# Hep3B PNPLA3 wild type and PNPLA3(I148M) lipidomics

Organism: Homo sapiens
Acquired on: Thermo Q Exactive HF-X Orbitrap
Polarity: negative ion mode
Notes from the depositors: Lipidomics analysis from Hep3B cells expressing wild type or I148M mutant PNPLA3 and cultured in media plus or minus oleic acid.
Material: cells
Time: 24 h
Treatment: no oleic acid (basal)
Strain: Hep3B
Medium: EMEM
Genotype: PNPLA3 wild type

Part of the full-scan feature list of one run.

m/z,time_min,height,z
203.060,15.77,8.5e4,-
1191.594,15.77,7.9e4,1
697.618,15.77,7.3e4,-
211.097,15.77,6.6e4,-
440.419,15.77,5.4e4,-
214.670,15.77,5.1e4,-
658.477,15.77,4.8e4,-
538.529,15.77,4.6e4,-
1875.314,15.77,4.2e4,-
709.647,15.78,2.4e5,-
857.194,15.78,8.9e4,-
802.561,15.78,7.4e4,-
829.594,15.78,7.1e4,-
214.419,15.78,6.9e4,-
1807.329,15.78,6.3e4,-
221.154,15.78,6.1e4,-
769.571,15.80,1.7e5,-
482.336,15.80,5.6e4,-
728.604,15.80,4.4e4,-
285.908,15.80,4.1e4,-
1129.624,15.81,1.4e5,-
778.638,15.81,1.3e5,-
1738.337,15.81,1.0e5,-
850.404,15.81,9.7e4,-
865.040,15.81,9.7e4,-
973.658,15.81,7.1e4,-
1040.646,15.81,5.9e4,-
727.600,15.81,4.9e4,-
858.581,15.83,1.3e5,-
500.438,15.83,8.0e4,-
1197.611,15.83,7.1e4,-
294.179,15.83,7.1e4,-
356.144,15.83,4.2e4,-
840.574,15.84,2.4e5,1
870.668,15.84,1.9e5,1
983.840,15.84,9.0e4,1
943.712,15.84,8.7e4,-
239.092,15.84,7.5e4,-
541.483,15.84,6.6e4,-
943.645,15.84,6.0e4,-
908.564,15.84,5.1e4,-
302.833,15.84,4.3e4,-
1189.766,15.86,1.4e5,-
670.599,15.86,1.1e5,-
926.613,15.86,5.4e4,-
680.577,15.86,4.5e4,-
746.571,15.87,3.5e5,1
1399.867,15.87,1.7e5,1
481.332,15.87,1.5e5,-
1409.887,15.87,1.4e5,1
367.264,15.87,1.1e5,-
1235.768,15.87,1.1e5,-
656.558,15.87,9.0e4,-
1353.861,15.87,8.8e4,-
750.627,15.87,7.6e4,-
1129.747,15.87,5.2e4,-
788.545,15.87,5.0e4,-
681.579,15.89,2.7e5,1
738.587,15.89,1.8e5,1
691.568,15.89,1.7e5,1
743.597,15.89,1.4e5,-
280.983,15.89,6.6e4,-
842.632,15.89,4.3e4,-
654.560,15.90,2.9e5,-
778.564,15.90,1.6e5,1
872.634,15.90,4.2e4,-
818.628,15.92,2.7e5,1
1198.805,15.92,1.4e5,1
845.643,15.92,1.2e5,-
1234.765,15.92,1.1e5,-
964.632,15.92,1.1e5,1
1190.771,15.92,9.0e4,1
766.539,15.92,6.1e4,-
1642.340,15.92,5.6e4,-
235.932,15.92,4.3e4,-
1222.803,15.93,1.5e5,1
513.451,15.93,6.0e4,-
333.095,15.93,4.7e4,-
313.238,15.93,4.0e4,-
1645.339,15.95,7.6e4,-
329.233,15.95,5.2e4,-
868.645,15.96,1.5e5,1
916.605,15.96,9.5e4,1
821.631,15.98,1.3e5,-
928.626,15.98,9.1e4,1
1013.628,15.98,5.0e4,-
271.228,15.98,4.7e4,-
834.530,15.98,4.1e4,-
1712.323,15.98,4.0e4,-
887.658,15.99,2.7e5,-
884.694,15.99,1.8e5,1
1644.337,15.99,7.8e4,-
870.622,15.99,7.4e4,1
824.716,15.99,6.0e4,-
838.691,15.99,5.7e4,-
831.227,15.99,5.4e4,-
983.611,15.99,5.2e4,-
889.618,15.99,5.2e4,-
771.578,15.99,4.5e4,-
946.641,15.99,4.4e4,-
